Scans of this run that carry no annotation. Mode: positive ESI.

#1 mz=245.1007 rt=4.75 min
245.1012	10000
227.0345	987
160.1145	1547

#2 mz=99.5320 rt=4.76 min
97.0281	10000
97.0064	1935
77.9968	3411

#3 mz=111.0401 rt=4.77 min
99.9805	1328
94.9415	4233
92.9843	2200
88.0235	10000

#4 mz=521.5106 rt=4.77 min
511.5282	1494
507.5045	10000
499.4959	1455
498.9997	1638
498.4948	1665
473.7983	1350
459.8319	1533
435.8452	1481
349.8948	2084
344.8427	2214

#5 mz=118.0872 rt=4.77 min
118.4748	128
118.0856	10000
118.0376	548

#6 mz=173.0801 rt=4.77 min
173.0793	10000
134.9762	2305

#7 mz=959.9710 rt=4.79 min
959.9689	10000
813.8517	1107
791.6634	1348
778.1077	1026
719.7093	1026
694.7019	694
584.7958	674
490.0447	664
436.8156	694
292.8326	674

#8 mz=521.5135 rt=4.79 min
507.9996	2588
507.5005	10000
498.4953	7993
486.4710	1675
454.1306	1598
433.9474	1400
405.8541	1492
323.9431	1309
321.9232	1553
188.9875	1339

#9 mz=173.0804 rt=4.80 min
173.0795	10000
162.9733	1638
130.0342	1757
118.9392	1132

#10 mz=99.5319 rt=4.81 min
99.5310	10000
90.5224	467
79.0168	3674

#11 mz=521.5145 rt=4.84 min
509.9997	1774
508.0033	1200
507.4929	10000
498.5110	1281
475.4650	1213
442.4916	2413
380.8608	1747
370.8483	1120
271.9215	1479
133.0071	1213

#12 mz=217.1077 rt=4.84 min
217.1051	10000
215.0189	1224
200.0885	1603
199.9824	1814

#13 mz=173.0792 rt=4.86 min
173.0783	10000
167.9526	379
156.9596	1720
149.9403	1195
146.9512	2449
133.9794	3120
131.9283	1837
115.9755	671

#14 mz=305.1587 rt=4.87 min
305.1625	10000
288.9323	2147
277.9146	1154
263.9873	417
248.9366	2147
237.9943	449
223.9882	2788
215.8972	4614
190.8536	513

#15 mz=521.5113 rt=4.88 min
519.5087	1631
508.0019	5122
507.5001	10000
502.0296	1570
498.9904	2073
498.4979	9648
436.1639	1783
381.0664	1570
366.8162	1677
288.8829	1616

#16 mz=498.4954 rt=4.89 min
498.4936	10000
496.7802	3931
462.8195	4207
453.9410	4897
437.1646	4482
391.4815	8760
389.8427	6758
369.8007	4827
345.3188	4482
278.8529	8965

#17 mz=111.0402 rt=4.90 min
100.0334	4878
97.0284	10000
93.0249	5073
88.0225	9561
87.0036	5269
82.0219	6538
79.0185	9365
77.9998	6636

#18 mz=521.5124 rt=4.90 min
516.5122	3904
510.9941	3022
508.5037	3235
507.4977	10000
498.9835	4065
495.8058	3049
402.2144	3369
337.9416	2996
292.3622	3074
247.9156	3235

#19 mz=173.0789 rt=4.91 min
173.0790	10000
145.0712	1639
130.0397	1180

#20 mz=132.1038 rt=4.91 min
132.1029	10000
113.9642	2201
111.0190	3237
86.0939	2783

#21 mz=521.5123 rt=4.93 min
508.5118	3337
508.0126	4700
507.6682	1804
507.4915	10000
500.0316	1788
498.9927	3369
498.4860	4163
451.4936	2800
286.8623	1725
188.9892	2104

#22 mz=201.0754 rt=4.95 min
201.0736	10000
143.9925	530
95.0892	2715

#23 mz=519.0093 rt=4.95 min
507.5009	10000
498.4947	5571
463.7851	1683
455.0165	2379
442.4965	2147
424.4896	2167
360.8698	2012
319.9580	1876
312.8241	1683
309.9627	1548

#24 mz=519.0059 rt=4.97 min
516.4946	2339
507.9948	1813
507.5015	10000
502.7125	2125
501.6855	2476
498.5063	8091
474.4429	1969
429.3381	2047
234.9700	1910
150.9658	3450

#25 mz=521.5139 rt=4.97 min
516.4933	1978
507.4982	10000
503.7307	1805
498.4912	5308
435.8547	2073
434.5100	2371
424.7556	1790
386.4711	1680
348.7990	2009
239.8723	1680

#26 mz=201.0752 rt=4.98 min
201.0720	10000
193.9494	3206
190.9807	1744
176.9711	1460
149.1333	1603
132.9748	2191
127.9666	2191
99.9490	1744

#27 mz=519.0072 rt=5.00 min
516.5076	4084
508.5046	4565
508.0027	5884
507.5066	10000
502.2831	3604
498.4985	8560
456.8307	3633
423.7958	3364
406.8405	3513
246.9215	5195

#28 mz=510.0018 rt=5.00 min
508.5009	3005
507.9928	4204
507.4959	10000
498.5002	5620
397.4875	1925
395.4801	2102
368.8755	1964
339.9896	2456
335.7900	2043
95.0092	1945

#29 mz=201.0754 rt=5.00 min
201.0738	10000
197.9438	1512
192.9543	1421

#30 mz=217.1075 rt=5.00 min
217.1054	10000
190.9261	1056
176.0676	137
157.0463	919

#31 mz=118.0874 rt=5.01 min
118.0867	10000

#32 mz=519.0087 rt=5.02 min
516.4852	2466
510.0077	3105
507.5006	10000
498.4964	8218
495.8022	2534
494.8108	3081
480.7893	2556
460.5638	2397
432.4076	2214
297.0609	2169

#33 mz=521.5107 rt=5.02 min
519.0214	2417
509.5186	1576
508.0021	3083
507.4991	10000
498.5920	1509
498.4859	2629
481.0091	1589
425.8177	2336
410.8353	1455
229.9256	2003

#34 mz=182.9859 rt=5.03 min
178.9824	1655
177.9727	464
159.9701	10000
143.9950	2615
142.9653	3213
124.9737	3477
114.0916	2285
113.9619	2185
90.9475	2086
76.0434	1060

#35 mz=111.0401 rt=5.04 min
100.8674	369
99.0111	1252
97.0304	6470
96.0145	1733
91.0255	1637
88.0231	10000
87.0027	1220

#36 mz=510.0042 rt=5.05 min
507.4922	9087
499.1266	2900
498.9947	3481
498.5002	10000
498.4577	3040
451.4933	2734
423.4713	2791
362.8802	3425
296.1530	2927
276.8144	2681

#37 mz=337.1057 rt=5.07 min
337.1085	10000
321.0012	1963
308.9079	1884
300.0473	2361
251.1193	2122
233.8943	1008

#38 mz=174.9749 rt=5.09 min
174.9787	10000
171.0287	2170
156.9596	3467
148.0490	2595
137.9685	1958

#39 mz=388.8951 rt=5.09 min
388.8905	10000
379.8824	2886
370.8798	2595
368.8901	4407
350.8783	2192
341.3887	2372
331.8463	2617
329.8979	2170
291.8946	2013
190.9707	2595

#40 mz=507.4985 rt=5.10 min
507.4967	10000
499.1442	1541
498.4923	1161
489.4861	1138
483.3426	1066
434.7708	1279
391.8536	2773
330.9955	1102
316.8474	1042
229.9225	1919

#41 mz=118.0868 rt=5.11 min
118.0854	10000
118.0310	1118
117.9438	253

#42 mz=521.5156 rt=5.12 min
516.4930	4456
507.4969	10000
498.5215	3259
498.4814	4878
451.9811	3193
451.4953	2107
427.3495	2439
398.3204	2173
395.4795	2062
320.9702	2749

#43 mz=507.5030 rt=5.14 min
507.5009	10000
498.4977	4731
495.2975	3440
441.8176	3369
433.9568	3584
424.3358	3298
378.8175	3943
332.4021	3154
310.9059	4229
285.8646	3979

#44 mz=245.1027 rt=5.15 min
245.0996	10000
233.9406	1124
223.9674	853
210.9881	526
174.9727	1038
119.0858	1010

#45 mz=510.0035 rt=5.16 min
508.0060	1959
507.4969	10000
500.4917	1410
498.9810	1840
498.4964	4302
489.9893	1338
461.8417	1672
446.8546	1470
322.8959	1375
259.9472	1433

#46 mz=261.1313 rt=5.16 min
261.1310	10000
259.0608	399
257.9448	1052
242.2083	851
238.9148	1094
232.1385	1072
223.9479	684
220.9358	841
214.9787	568
156.1221	757

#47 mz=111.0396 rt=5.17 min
92.8964	1250
91.0287	10000

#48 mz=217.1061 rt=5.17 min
217.1071	10000
200.9716	2551
200.1276	1863
158.1270	1576
111.1197	2664

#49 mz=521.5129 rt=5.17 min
520.0113	2656
511.9942	3108
508.5041	4971
507.5069	10000
506.7121	3022
505.8082	2881
498.4982	4097
349.9750	2598
303.0008	2910
176.9832	3333

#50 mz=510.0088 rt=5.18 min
508.0111	1602
507.4956	10000
498.4999	3457
489.8084	1285
460.5274	1433
411.9360	1212
401.8424	1254
357.0999	1149
293.8952	1201
247.9432	1390

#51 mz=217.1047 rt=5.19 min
217.1044	10000
215.0257	499
209.9541	1740
106.0487	529

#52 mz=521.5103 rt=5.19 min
518.5125	1479
507.9926	4004
507.4966	10000
500.4987	2524
498.4963	3613
461.2989	1526
453.8014	1947
433.9683	1401
385.4426	1729
355.4233	2041

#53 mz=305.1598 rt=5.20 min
305.1589	10000
250.8995	2418
246.1189	2000
221.8642	1418
163.0559	1395
136.9771	1860

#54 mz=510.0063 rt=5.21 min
508.0132	1849
507.4963	10000
499.0043	2634
498.4904	3528
480.9786	2367
480.5445	1379
449.9594	1661
400.8439	1583
319.9221	1677
283.9035	1348

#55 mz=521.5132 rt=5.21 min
519.0128	5044
509.9935	6187
508.0015	8066
507.4960	10000
498.4899	5894
451.4978	3665
406.8647	2756
402.8332	3989
393.0719	2961
340.8992	3049

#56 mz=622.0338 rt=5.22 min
622.0334	10000
620.2609	2057
562.8831	1787
511.4688	1787
467.8209	1771
460.0651	1821
438.7885	2512
384.8363	1956
355.0352	1923
335.8012	1771

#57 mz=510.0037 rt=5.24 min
507.9998	9707
507.4998	10000
500.4894	4304
498.9961	4136
498.4910	6919
457.9893	4768
433.9456	4600
397.2403	4346
393.8663	3628
368.9975	4600

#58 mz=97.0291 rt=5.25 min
97.0289	7344
97.0058	10000
96.0108	7407

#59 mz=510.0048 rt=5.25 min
508.0104	3469
507.5011	4729
498.4921	10000
454.9379	1649
453.0005	1683
451.4935	1904
442.4815	2177
349.1515	1632
290.9124	1599
245.8950	1700

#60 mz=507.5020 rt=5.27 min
507.4980	10000
499.0031	1680
498.4988	2759
480.5133	1136
460.4893	1251
453.0045	1008
395.3672	1031
385.9843	1147
284.8483	1182
225.9226	1020

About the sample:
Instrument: maXis
Sample: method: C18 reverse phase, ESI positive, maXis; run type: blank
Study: Shiseido skin samples
Repository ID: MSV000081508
